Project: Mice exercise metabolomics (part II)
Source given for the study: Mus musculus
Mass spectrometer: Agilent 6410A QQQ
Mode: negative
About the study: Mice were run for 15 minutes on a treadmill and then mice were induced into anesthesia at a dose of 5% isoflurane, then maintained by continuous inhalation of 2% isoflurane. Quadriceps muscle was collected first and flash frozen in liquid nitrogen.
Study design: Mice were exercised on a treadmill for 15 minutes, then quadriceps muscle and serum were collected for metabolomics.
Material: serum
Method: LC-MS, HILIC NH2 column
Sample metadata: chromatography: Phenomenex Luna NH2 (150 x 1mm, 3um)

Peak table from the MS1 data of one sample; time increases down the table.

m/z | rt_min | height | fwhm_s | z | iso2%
329.093 | 4.83 | 1.3e3 | 27 | - | -
380.975 | 4.83 | 8.7e2 | 13 | - | -
245.042 | 4.83 | 7.7e2 | 25 | - | -
327.020 | 4.85 | 9.9e2 | 30 | - | -
444.983 | 4.85 | 8.6e2 | 15 | - | -
285.185 | 4.87 | 1.2e3 | 13 | - | -
234.925 | 4.88 | 7.8e2 | 31 | - | -
331.107 | 4.90 | 9.4e2 | 8 | - | -
347.096 | 4.90 | 9.2e2 | 19 | - | -
173.959 | 4.90 | 8.9e2 | 62 | - | -
794.951 | 4.92 | 1.0e3 | 104 | - | -
297.188 | 4.92 | 8.8e2 | 13 | - | -
344.982 | 4.92 | 7.7e2 | 38 | - | -
130.994 | 4.93 | 1.6e3 | 63 | - | -
444.976 | 4.93 | 9.3e2 | 26 | - | -
394.977 | 4.93 | 8.4e2 | 38 | - | -
261.133 | 4.95 | 9.5e2 | 6 | - | -
325.022 | 4.97 | 1.9e3 | 45 | - | -
265.149 | 4.97 | 9.9e2 | 30 | - | -
233.928 | 4.97 | 8.8e2 | 14 | - | -
330.081 | 4.98 | 1.3e3 | 24 | - | -
135.971 | 4.98 | 7.8e2 | 15 | - | -
644.960 | 5.00 | 9.8e2 | 48 | - | -
235.183 | 5.02 | 1.3e3 | 28 | - | -
286.104 | 5.02 | 1.2e3 | 42 | - | -
115.078 | 5.03 | 1.7e3 | 64 | - | -
250.981 | 5.03 | 8.9e2 | 22 | - | -
271.158 | 5.03 | 8.2e2 | 40 | - | -
332.917 | 5.07 | 1.2e3 | 59 | - | -
225.081 | 5.07 | 1.1e3 | 19 | - | -
487.291 | 5.07 | 8.1e2 | 7 | - | -
314.906 | 5.08 | 9.6e2 | 41 | - | -
388.130 | 5.08 | 7.7e2 | 8 | - | -
235.180 | 5.10 | 1.2e3 | 8 | - | -
347.090 | 5.10 | 8.7e2 | 13 | - | -
285.048 | 5.10 | 8.3e2 | 7 | - | -
194.988 | 5.12 | 9.1e2 | 20 | - | -
331.106 | 5.12 | 8.7e2 | 12 | - | -
174.958 | 5.12 | 8.0e2 | 37 | - | -
326.032 | 5.13 | 1.2e3 | 77 | - | -
